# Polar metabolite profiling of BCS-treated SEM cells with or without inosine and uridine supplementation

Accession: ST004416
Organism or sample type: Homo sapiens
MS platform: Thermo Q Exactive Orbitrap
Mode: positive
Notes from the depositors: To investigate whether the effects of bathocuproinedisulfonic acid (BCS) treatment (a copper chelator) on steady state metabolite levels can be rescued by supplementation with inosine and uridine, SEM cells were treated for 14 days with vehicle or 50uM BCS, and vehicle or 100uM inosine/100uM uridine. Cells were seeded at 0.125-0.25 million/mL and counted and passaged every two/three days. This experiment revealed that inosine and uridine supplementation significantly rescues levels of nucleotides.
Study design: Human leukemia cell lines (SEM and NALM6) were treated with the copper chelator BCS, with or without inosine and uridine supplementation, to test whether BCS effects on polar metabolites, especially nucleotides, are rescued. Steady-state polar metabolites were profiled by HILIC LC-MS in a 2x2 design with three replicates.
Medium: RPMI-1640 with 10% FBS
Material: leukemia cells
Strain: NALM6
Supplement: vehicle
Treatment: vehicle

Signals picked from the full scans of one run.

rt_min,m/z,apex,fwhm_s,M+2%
8.75,239.069,1.9e5,6,-
8.75,174.128,1.7e5,33,-
8.75,70.065,1.3e5,10,-
8.75,126.266,1.3e5,10,-
8.75,422.337,1.3e5,21,-
8.75,365.996,1.2e5,7,-
8.77,530.055,3.8e5,17,-
8.77,488.358,2.3e5,44,-
8.77,244.165,1.8e5,15,-
8.77,680.478,1.7e5,74,-
8.77,95.060,1.4e5,13,-
8.77,716.155,1.3e5,8,-
8.77,284.052,1.2e5,9,-
8.77,141.066,1.2e5,10,-
8.77,384.295,1.1e5,8,-
8.77,297.043,1.0e5,6,-
8.79,272.999,2.6e5,11,-
8.79,482.405,2.0e5,43,-
8.79,245.076,1.7e5,72,-
8.79,147.092,1.5e5,146,-
8.79,430.036,1.4e5,13,-
8.79,140.034,1.3e5,13,-
8.79,138.091,1.1e5,7,-
8.81,92.046,4.3e5,21,-
8.81,96.044,2.6e5,24,-
8.81,121.045,2.1e5,22,-
8.81,354.336,2.0e5,122,-
8.81,157.061,1.7e5,24,-
8.81,113.071,1.7e5,17,-
8.81,413.021,1.5e5,21,-
8.81,190.050,1.4e5,8,-
8.81,382.097,1.1e5,10,-
8.83,477.081,7.2e5,22,-
8.83,409.076,4.3e5,29,-
8.83,310.112,2.3e5,22,-
8.83,446.068,2.3e5,25,-
8.83,290.268,1.8e5,14,-
8.83,132.102,1.8e5,45,-
8.83,181.990,9.2e4,9,-
8.85,576.410,2.4e5,87,-
